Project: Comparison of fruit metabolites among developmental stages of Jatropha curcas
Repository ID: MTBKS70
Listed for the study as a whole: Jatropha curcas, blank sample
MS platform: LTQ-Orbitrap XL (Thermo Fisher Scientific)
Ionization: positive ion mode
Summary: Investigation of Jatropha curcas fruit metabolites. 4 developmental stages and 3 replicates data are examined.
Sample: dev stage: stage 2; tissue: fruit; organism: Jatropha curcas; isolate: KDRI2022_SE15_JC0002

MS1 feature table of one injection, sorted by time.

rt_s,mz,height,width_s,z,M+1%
878,166.080,9.4e4,10,-,-
880,192.581,3.4e5,8,2,18
880,472.181,1.5e5,7,-,-
880,149.060,1.5e5,8,-,-
880,324.129,1.4e5,10,-,-
880,382.171,1.2e5,8,-,-
880,447.208,1.2e5,8,-,-
880,167.083,1.2e5,8,-,-
880,984.168,1.1e5,10,1,40
880,568.202,9.6e4,7,-,-
880,384.155,7.3e4,7,-,-
881,385.113,1.6e5,12,-,-
881,166.092,1.0e5,10,-,-
881,477.219,9.4e4,8,-,-
881,184.068,9.4e4,7,-,-
881,898.433,7.4e4,8,-,-
881,501.160,6.5e4,8,-,-
883,674.076,3.0e5,7,-,-
883,673.825,1.9e5,9,2,101
883,290.171,1.8e5,10,1,14
883,674.577,1.0e5,8,-,-
883,189.076,7.0e4,10,-,-
883,125.986,6.8e4,60,-,-
885,204.027,1.4e5,60,-,-
885,317.182,7.0e4,9,-,-
887,203.139,3.5e5,9,-,-
887,368.145,2.4e5,7,-,-
887,318.166,1.6e5,17,1,17
887,1118.722,1.4e5,117,-,-
887,249.127,1.2e5,9,-,-
887,251.034,9.7e4,60,-,-
888,240.180,6.9e5,9,1,9
888,177.034,5.4e5,27,-,-
888,295.129,2.3e5,9,-,-
888,217.105,2.3e5,9,-,-
888,212.149,2.2e5,9,-,-
888,159.065,1.8e5,11,-,-
888,310.149,1.6e5,9,-,-
888,376.171,1.2e5,9,-,-
888,360.213,8.6e4,7,-,-
888,421.134,7.1e4,7,-,-
888,201.008,6.7e4,159,-,-
890,818.412,2.2e5,340,-,-
890,303.166,1.0e5,9,-,-
890,226.165,1.0e5,9,-,-
890,302.171,8.5e4,27,-,-
890,233.078,6.9e4,9,-,-
890,235.175,6.7e4,41,-,-
892,243.170,2.9e5,11,1,12
892,475.240,2.7e5,9,1,23
892,134.987,1.8e5,236,-,-
892,333.177,1.3e5,9,-,-
892,348.176,9.9e4,9,-,-
892,235.185,6.9e4,51,-,-
894,359.061,2.4e5,24,1,15
894,233.149,1.7e5,7,-,-
894,189.123,1.0e5,9,-,-
894,176.032,9.2e4,58,-,-
894,302.081,7.5e4,9,-,-
894,283.050,7.5e4,9,-,-
894,507.183,6.9e4,7,-,-
896,274.176,2.0e5,9,-,-
896,247.111,1.9e5,20,-,-
896,316.186,1.3e5,29,-,-
896,260.160,1.0e5,9,-,-
896,281.106,1.0e5,7,-,-
896,288.192,9.4e4,15,-,-
896,286.176,9.3e4,30,-,-
898,334.845,2.9e5,7,3,42
898,138.055,2.0e5,11,-,-
898,384.115,1.3e5,9,-,-
898,501.764,1.1e5,5,-,-
898,461.260,6.6e4,7,-,-
899,188.037,3.3e5,9,1,8
903,850.131,3.9e5,15,1,35
903,783.067,3.4e5,24,1,35
903,758.207,1.0e5,9,1,36
903,368.229,9.7e4,9,-,-
903,815.093,9.2e4,15,1,61
903,360.213,8.9e4,9,-,-
903,843.125,8.9e4,16,1,45
903,332.181,7.1e4,9,-,-
905,150.049,1.3e5,9,-,-
905,227.102,9.6e4,11,-,-
905,220.113,6.9e4,9,-,-
907,121.122,6.8e5,15,-,-
907,242.100,2.2e5,9,-,-
907,290.081,2.1e5,9,-,-
907,328.160,1.8e5,7,-,-
907,145.086,1.6e5,9,-,-
907,657.806,1.6e5,7,2,53
907,258.074,9.9e4,9,-,-
907,163.096,9.8e4,9,-,-
907,310.139,8.2e4,9,-,-
907,158.035,6.9e4,11,-,-
907,265.176,6.8e4,9,-,-
907,272.160,6.8e4,20,-,-
907,149.081,6.6e4,9,-,-
909,261.144,1.7e5,9,-,-
909,276.155,1.5e5,9,-,-
